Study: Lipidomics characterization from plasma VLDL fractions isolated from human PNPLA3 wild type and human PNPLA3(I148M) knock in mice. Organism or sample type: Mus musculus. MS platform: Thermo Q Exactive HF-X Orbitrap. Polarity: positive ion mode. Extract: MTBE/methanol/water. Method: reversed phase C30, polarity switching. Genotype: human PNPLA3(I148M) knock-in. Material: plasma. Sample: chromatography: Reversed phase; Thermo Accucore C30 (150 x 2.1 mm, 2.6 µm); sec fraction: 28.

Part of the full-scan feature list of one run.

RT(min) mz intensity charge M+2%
20.15 221.1760 2.1e5 - -
20.18 991.8092 9.9e5 - -
20.18 713.6567 2.1e5 - -
20.18 249.1555 2.0e5 - -
20.20 818.7242 5.9e5 1 -
20.20 792.7086 3.9e5 1 -
20.20 932.7709 3.5e5 1 -
20.20 907.7595 2.7e5 - -
20.20 369.2978 2.5e5 - -
20.20 993.8162 2.5e5 - -
20.20 941.7010 2.3e5 - -
20.20 823.6804 2.1e5 - -
20.20 291.2540 2.0e5 - -
20.21 906.7561 2.5e5 - -
20.23 295.2129 1.8e5 - -
20.23 409.1985 1.8e5 - -
20.27 266.1476 2.0e5 - -
20.27 327.1778 2.0e5 - -
20.29 992.8124 7.1e5 - -
20.29 924.7829 2.4e5 - -
20.29 373.1834 1.9e5 - -
20.30 991.7170 3.2e5 1 -
20.30 542.4269 2.4e5 - -
20.31 875.7116 1.1e6 1 19
20.31 997.8034 6.8e5 1 -
20.31 965.7925 6.7e5 1 -
20.31 880.7189 5.5e5 1 -
20.31 875.7568 1.9e5 - -
20.33 941.7925 6.4e5 1 -
20.33 1015.8106 2.7e5 - -
20.33 257.1608 2.1e5 - -
20.33 311.1826 1.9e5 - -
20.33 341.1119 1.8e5 - -
20.34 949.7267 5.5e5 1 -
20.34 619.5966 3.9e5 - -
20.34 301.1622 2.4e5 - -
20.34 235.1303 2.3e5 - -
20.34 725.6881 2.1e5 - -
20.34 717.6145 2.1e5 - -
20.34 323.1454 2.0e5 - -
